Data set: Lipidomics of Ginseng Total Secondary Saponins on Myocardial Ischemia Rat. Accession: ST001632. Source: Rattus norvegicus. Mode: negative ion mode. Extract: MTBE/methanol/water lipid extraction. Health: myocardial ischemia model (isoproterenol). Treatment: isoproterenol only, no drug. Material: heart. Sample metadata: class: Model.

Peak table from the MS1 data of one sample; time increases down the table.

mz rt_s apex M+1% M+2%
916.638 796 8.1e3 - -
870.667 796 5.9e3 - -
844.648 796 5.1e3 - -
896.686 796 4.5e3 - -
1035.622 796 4.5e3 - -
462.831 796 4.3e3 - -
915.636 796 4.1e3 - -
858.728 796 3.5e3 - -
942.657 796 3.1e3 - -
857.441 796 2.8e3 111 -
857.425 796 1.6e3 - -
428.842 797 1.1e4 29 -
771.637 797 9.3e3 58 -
889.617 797 6.6e3 - -
449.823 797 4.3e3 - -
1009.624 797 4.2e3 - -
832.762 797 2.0e3 - -
858.644 798 5.0e3 - -
894.622 798 3.6e3 - -
925.635 798 2.9e3 - -
858.851 798 1.6e3 - -
858.820 798 1.5e3 - -
831.865 798 1.4e3 - -
870.621 799 8.4e3 58 -
857.570 799 3.6e3 - -
1061.638 799 3.4e3 - -
857.483 799 2.6e3 100 -
857.516 799 2.3e3 121 -
858.805 799 1.6e3 - -
628.543 800 1.1e4 34 -
706.559 800 1.1e4 - -
840.571 800 5.1e3 - -
849.638 800 4.9e3 - -
860.615 800 3.0e3 - -
857.450 800 2.1e3 - -
861.670 801 6.2e3 - -
866.587 801 4.2e3 - -
716.599 801 3.5e3 - -
747.517 801 2.6e3 - -
743.606 803 8.6e3 - -
1036.750 803 6.3e3 - -
656.557 803 5.7e3 - -
896.643 803 3.5e3 - -
923.582 803 2.5e3 - -
736.561 803 2.2e3 - -
769.622 804 9.4e3 56 -
1072.712 804 6.0e3 - -
761.573 805 7.1e3 - -
901.661 805 4.5e3 - -
1161.735 805 3.1e3 95 -
861.548 805 2.5e3 - -
820.643 806 4.0e3 - -
927.678 806 3.1e3 - -
764.523 806 2.4e3 - -
877.701 807 1.1e4 - -
950.673 807 4.7e3 - -
735.558 807 3.7e3 - -
903.633 808 1.1e4 44 27
785.654 808 9.1e3 35 -
422.842 808 8.2e3 34 -
884.685 808 8.0e3 - -
1049.637 808 7.8e3 71 -
858.621 808 7.3e3 51 -
997.622 808 7.2e3 37 -
930.655 808 5.6e3 74 -
456.831 808 5.2e3 - -
1031.731 808 3.9e3 - -
971.621 808 3.8e3 - -
846.716 808 3.3e3 - -
914.640 808 2.8e3 - -
1007.665 808 2.4e3 - -
879.594 808 2.0e3 - -
846.790 808 1.6e3 - -
846.830 808 1.5e3 - -
749.587 809 1.0e4 47 -
874.632 809 9.1e3 47 -
710.630 809 8.2e3 37 -
875.596 809 3.7e3 - -
1081.748 809 3.0e3 - -
952.673 809 2.9e3 - -
849.467 809 2.3e3 - -
846.800 809 1.6e3 - -
846.518 809 1.1e3 - -
939.641 810 6.1e3 51 -
836.617 810 6.0e3 71 -
691.598 810 5.6e3 - -
642.559 810 5.3e3 - -
762.511 810 3.1e3 - -
904.603 810 2.6e3 - -
779.564 810 2.0e3 - -
871.641 810 1.4e3 - -
669.578 811 1.1e4 - -
669.547 811 1.0e4 - -
875.685 811 8.5e3 - -
684.613 811 4.1e3 68 -
810.526 811 2.9e3 - -
668.551 811 2.7e3 - -
872.564 811 2.3e3 - -
668.575 812 1.2e4 - -
746.591 812 9.5e3 44 -
684.545 812 6.2e3 - -
704.599 812 5.8e3 - -
670.572 812 3.7e3 - -
695.562 812 3.3e3 - -
964.701 812 3.3e3 - -
722.630 812 3.0e3 - -
956.656 812 2.8e3 - -
509.371 812 1.9e3 - -
862.652 813 1.1e4 59 -
757.622 813 7.2e3 - -
737.573 813 6.8e3 50 -
708.614 813 5.7e3 - -
972.736 813 5.7e3 - -
758.606 813 4.1e3 - -
812.617 813 3.4e3 - -
835.529 813 2.2e3 - -
876.600 813 2.1e3 - -
786.601 813 2.0e3 - -
600.389 813 1.9e3 - -
828.553 814 1.1e4 - -
838.592 814 4.6e3 - -
966.661 814 2.9e3 - -
805.410 814 2.3e3 - -
1031.733 815 3.5e3 - -
982.672 815 3.4e3 - -
747.565 815 2.4e3 - -
894.546 815 1.9e3 - -
872.681 816 1.2e4 - -
847.692 816 9.0e3 50 -
944.672 816 6.4e3 65 -
940.701 816 3.6e3 - -
826.537 816 1.7e3 - -
866.504 816 1.1e3 - -
898.701 818 9.8e3 36 -
1063.654 818 9.3e3 71 -
872.638 818 8.8e3 73 -
953.693 818 5.4e3 - -
876.648 818 4.1e3 58 -
762.514 818 3.3e3 - -
1189.719 818 1.5e3 - -
1011.640 819 8.7e3 43 -
463.839 819 7.7e3 39 -
985.637 819 5.0e3 - -
677.496 819 4.6e3 - -
860.794 819 3.6e3 - -
918.620 819 3.5e3 - -
859.923 819 3.4e3 - -
860.840 819 3.2e3 - -
860.803 819 2.8e3 - -
860.829 819 2.6e3 - -
860.908 819 2.5e3 - -
859.965 819 2.0e3 - -
859.980 819 1.8e3 91 -
860.539 819 1.8e3 106 -
860.417 819 1.7e3 - -
799.669 820 1.1e4 55 -
736.645 820 9.0e3 47 -
710.629 820 4.1e3 - -
698.630 820 3.4e3 - -
859.940 820 2.5e3 - -
859.411 820 2.4e3 132 -
859.395 820 2.1e3 147 -
859.122 820 2.1e3 169 -
860.009 820 1.8e3 89 -
860.959 820 1.8e3 - -
859.996 820 1.7e3 92 -
860.527 820 1.3e3 173 -
692.765 820 1.0e3 - -
656.574 821 9.9e3 34 29
1007.733 821 7.1e3 82 -
927.651 821 3.7e3 - -
718.615 822 8.5e3 37 -
924.676 822 6.6e3 60 -
1032.757 822 5.9e3 44 -
700.605 822 5.6e3 - -
876.663 822 2.9e3 - -
1033.743 822 2.8e3 - -
1164.755 822 2.6e3 - -
684.588 823 8.4e3 41 -
894.620 823 3.0e3 - -
774.526 823 2.9e3 - -
868.604 823 2.5e3 - -
746.610 823 2.2e3 - -
1028.220 823 1.9e3 - -
826.633 824 1.1e4 69 18
1083.765 824 4.2e3 103 -
902.685 824 3.8e3 - -
705.597 824 2.4e3 - -
1063.485 824 1.6e3 - -
898.579 825 3.0e3 - -
833.612 825 2.9e3 - -
850.559 825 2.5e3 - -
899.645 825 1.2e3 - -
695.639 826 6.1e3 - -
923.584 826 2.3e3 - -
858.678 826 1.5e3 - -
861.710 827 1.2e4 58 -
668.620 827 6.6e3 45 -
828.570 827 3.1e3 - -
1163.751 827 3.1e3 - -
861.548 827 1.6e3 - -
829.558 828 6.5e3 30 -
791.490 828 4.8e3 46 -
790.583 828 1.3e3 - -
1009.682 829 8.8e3 60 -
779.598 829 6.0e3 - -
436.853 829 4.6e3 57 -
1077.670 829 2.8e3 - -
940.646 829 2.7e3 - -
931.666 829 1.8e3 - -
836.566 829 1.7e3 - -
716.474 830 7.7e3 - -
712.646 830 7.7e3 46 -
854.578 830 7.3e3 - -
831.596 830 5.7e3 79 -
957.669 830 3.8e3 77 -
856.597 830 2.2e3 - -
734.611 830 1.8e3 - -
768.545 830 1.8e3 - -
829.581 830 1.1e3 - -
634.615 832 1.1e4 47 -
724.646 832 4.3e3 - -
745.647 832 3.9e3 - -
763.604 832 2.7e3 - -
849.469 832 1.6e3 - -
740.526 832 1.5e3 - -
696.606 833 5.4e3 - -
814.633 833 5.1e3 - -
870.705 833 4.9e3 - -
723.626 833 4.8e3 61 -
710.630 833 3.6e3 - -
774.623 833 3.4e3 - -
688.605 833 3.3e3 - -
736.480 833 2.5e3 - -
747.567 833 2.2e3 - -
1034.752 833 1.9e3 - -
764.524 833 1.7e3 - -
890.685 834 1.1e4 44 -
916.703 834 9.2e3 62 -
878.665 834 2.4e3 - -
1029.775 834 2.4e3 - -
870.548 834 1.9e3 - -
832.594 834 1.2e3 - -
1059.765 835 3.1e3 - -
849.565 835 1.1e3 - -
984.689 836 1.6e3 - -
805.410 837 5.2e3 - -
627.409 837 1.7e3 - -
682.635 838 4.8e3 - -
918.495 838 2.3e3 - -
923.507 838 2.2e3 - -
872.564 838 1.8e3 - -
852.577 838 1.5e3 - -
967.665 838 1.0e3 - -
1035.766 839 7.3e3 63 -
1165.770 839 3.4e3 - -
837.561 840 1.3e3 - -
714.509 841 1.2e3 - -
836.559 841 9.7e2 - -
830.611 842 1.0e4 43 -
955.711 842 8.9e3 51 -
720.631 842 6.6e3 37 -
778.597 842 4.1e3 - -
885.468 842 3.8e3 - -
1023.699 842 3.3e3 - -
904.575 842 3.2e3 - -
748.627 842 2.6e3 - -
810.527 842 2.5e3 - -
738.661 842 2.2e3 - -
990.567 842 1.9e3 - -
902.515 842 1.4e3 - -
896.637 844 6.5e3 - -
702.621 844 4.6e3 - -
854.665 844 1.8e3 - -
879.596 844 1.6e3 - -
830.496 844 1.4e3 - -
894.549 845 2.6e3 - -
695.588 845 1.2e3 - -
1004.772 847 2.5e3 - -
696.652 850 9.2e3 53 -
788.525 853 1.5e3 - -
698.623 855 5.9e3 54 -
725.642 855 5.5e3 68 -
776.639 855 3.2e3 - -
747.662 855 2.4e3 - -
762.517 855 1.4e3 - -
855.581 856 1.6e3 - -
1011.766 857 7.5e3 78 -
828.579 857 1.8e3 - -
1037.782 858 4.3e3 85 -
918.495 864 3.2e3 - -
722.667 868 1.0e4 50 -
886.554 868 1.8e3 - -
830.562 869 2.2e3 - -
600.390 872 2.8e3 - -
852.578 872 1.8e3 - -
829.581 872 1.3e3 - -
836.566 872 1.2e3 - -
743.543 873 2.0e3 - -
850.560 873 1.7e3 - -
763.511 873 1.2e3 - -
905.581 874 1.4e3 - -
886.472 874 1.1e3 - -
764.525 877 1.4e3 - -
1013.781 879 5.0e3 74 -
1185.739 879 2.1e3 - -
418.293 879 1.0e3 - -
1039.798 880 3.4e3 67 -
878.591 884 1.9e3 - -
923.584 885 2.1e3 - -
849.469 885 1.8e3 - -
838.593 886 3.9e3 - -
923.507 886 8.8e2 - -
738.508 887 2.3e3 - -
810.528 887 1.7e3 - -
778.560 890 2.8e3 - -
870.550 891 1.8e3 - -
677.497 892 2.1e3 - -
600.389 895 2.2e3 - -
762.514 897 1.4e3 - -
806.411 899 3.3e3 - -
805.408 903 8.6e3 - -
966.660 904 4.4e3 - -
723.979 905 1.2e4 16 -
716.473 905 5.4e3 - -
940.644 905 4.7e3 - -
1185.733 905 1.8e3 - -
828.569 906 2.8e3 - -
413.278 906 2.2e3 - -
832.606 906 1.8e3 - -
918.493 907 5.3e3 39 -
967.664 907 2.6e3 - -
627.408 907 1.4e3 - -
875.596 908 2.3e3 - -
426.788 908 1.1e3 - -
939.640 909 7.8e3 - -
736.478 909 3.1e3 - -
792.493 909 1.4e3 - -
941.636 910 2.1e3 - -
837.478 910 1.8e3 - -
849.564 910 1.7e3 - -
830.560 910 1.5e3 - -
858.526 919 2.4e3 - -
898.577 920 1.9e3 - -
885.465 921 1.6e3 - -
923.582 922 1.8e3 - -
778.560 922 1.8e3 - -
738.506 922 1.7e3 - -
826.529 927 9.0e2 - -
1185.735 930 1.7e3 - -
791.489 931 3.3e3 - -
806.412 931 2.5e3 - -
828.553 932 1.1e4 - -
762.514 932 3.6e3 - -
736.479 932 3.2e3 - -
413.278 932 1.8e3 - -
940.646 935 3.0e3 - -
941.637 937 1.9e3 - -
849.469 937 1.3e3 - -
677.496 938 2.1e3 - -
885.550 938 1.8e3 - -
939.642 940 6.5e3 - -
966.662 941 3.8e3 64 -
849.564 941 2.1e3 - -
829.577 941 9.2e2 - -
829.558 942 5.0e3 29 -
918.494 942 3.8e3 - -
764.523 942 1.3e3 - -
875.597 943 2.1e3 - -
805.409 944 5.7e3 - -
725.509 944 1.8e3 - -
600.390 945 2.6e3 - -
805.579 945 2.2e3 - -
627.408 945 2.1e3 - -
762.503 949 1.7e3 - -
834.527 951 2.9e3 - -
858.526 953 2.2e3 - -
810.528 954 1.7e3 - -
878.593 954 1.5e3 - -
898.580 955 2.1e3 - -
742.539 958 3.1e3 - -
885.466 958 2.2e3 - -
832.610 958 2.0e3 - -
805.580 962 9.4e2 - -
677.496 963 2.5e3 - -
830.562 966 1.5e3 - -
600.390 967 2.2e3 - -
918.494 968 2.7e3 - -
742.499 968 2.0e3 - -
713.441 968 1.4e3 - -
940.647 969 2.8e3 - -
725.508 969 1.7e3 - -
716.474 970 4.5e3 - -
837.482 971 1.5e3 - -
829.558 973 5.2e3 - -
803.563 974 1.9e3 - -
905.578 975 2.1e3 - -
715.470 976 1.2e4 - -
762.515 976 1.6e3 - -
741.496 977 9.7e3 - -
